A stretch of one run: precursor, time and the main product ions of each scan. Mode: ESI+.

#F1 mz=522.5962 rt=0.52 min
m/z 64.018/9, 204.891/9, 220.907/11, 232.925/21, 236.873/9, 240.238/9, 270.314/20, 291.926/10, 326.909/9, 355.262/10, 396.418/8, 407.765/9, 415.811/8, 436.251/9, 443.761/11, 455.792/8, 459.287/8, 522.597/100.

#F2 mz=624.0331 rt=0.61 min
m/z 331.957/3, 351.963/2, 393.972/5, 413.973/3, 415.970/2, 455.987/5, 475.994/3, 477.988/9, 540.005/14, 541.002/3, 558.015/6, 622.029/100, 624.032/3.

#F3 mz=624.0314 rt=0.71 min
m/z 289.943/2, 331.954/3, 393.971/3, 413.974/4, 415.972/4, 455.987/4, 475.994/4, 477.988/6, 540.006/16, 558.016/5, 622.029/100, 624.030/3.

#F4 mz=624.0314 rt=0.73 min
m/z 291.936/2, 331.952/2, 393.967/5, 413.974/4, 415.972/3, 455.988/3, 475.995/5, 477.987/7, 540.006/18, 541.007/4, 558.018/6, 622.029/100, 624.031/4.

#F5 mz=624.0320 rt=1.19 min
m/z 351.960/2, 393.972/3, 413.977/3, 415.970/3, 455.986/6, 475.996/4, 477.991/7, 540.006/14, 541.009/2, 558.015/5, 622.029/100, 624.033/2.

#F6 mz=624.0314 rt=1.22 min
m/z 331.953/3, 393.971/4, 395.961/2, 413.975/4, 415.971/3, 455.990/4, 475.991/4, 477.989/9, 540.005/13, 541.005/3, 558.018/6, 622.029/100, 624.030/3.

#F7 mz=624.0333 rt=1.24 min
m/z 287.945/2, 289.939/4, 331.950/3, 351.958/2, 393.971/5, 413.977/2, 455.986/3, 475.994/4, 477.991/7, 540.006/15, 541.014/3, 558.017/8, 622.028/100.

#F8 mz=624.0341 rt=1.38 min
m/z 269.941/2, 289.942/2, 393.968/3, 413.976/3, 415.970/2, 455.986/2, 475.996/4, 477.991/6, 540.004/19, 541.015/3, 558.018/5, 622.030/100, 624.037/3.

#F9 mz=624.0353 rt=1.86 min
m/z 290.928/3, 331.953/4, 351.956/3, 373.965/2, 393.975/2, 415.972/5, 455.988/4, 475.993/4, 477.989/7, 540.004/19, 541.006/2, 558.013/6, 622.029/100, 624.033/4.

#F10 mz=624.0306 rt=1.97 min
m/z 269.934/2, 289.944/2, 331.952/2, 351.956/3, 393.969/5, 413.977/3, 415.971/4, 455.983/3, 476.000/7, 477.986/5, 540.003/16, 541.004/4, 558.015/7, 622.030/100, 624.030/3.

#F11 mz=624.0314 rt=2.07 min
m/z 125.991/2, 287.948/2, 290.925/3, 329.952/2, 351.962/2, 393.972/5, 413.975/3, 415.975/4, 455.984/3, 457.983/3, 475.994/3, 477.990/8, 540.005/18, 541.003/3, 558.019/6, 622.029/100, 622.137/3, 624.026/3.

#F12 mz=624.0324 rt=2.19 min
m/z 289.947/2, 290.925/2, 351.959/2, 393.970/4, 413.977/3, 415.976/5, 455.982/5, 475.993/5, 477.988/7, 540.006/14, 541.008/2, 558.017/3, 622.028/100, 624.030/3.

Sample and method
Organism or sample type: Homo sapiens
Mass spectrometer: maXis
Study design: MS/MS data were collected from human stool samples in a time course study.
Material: stool
Method: maXis instrument, MS/MS
Title: Human Stool Study from Human Stool
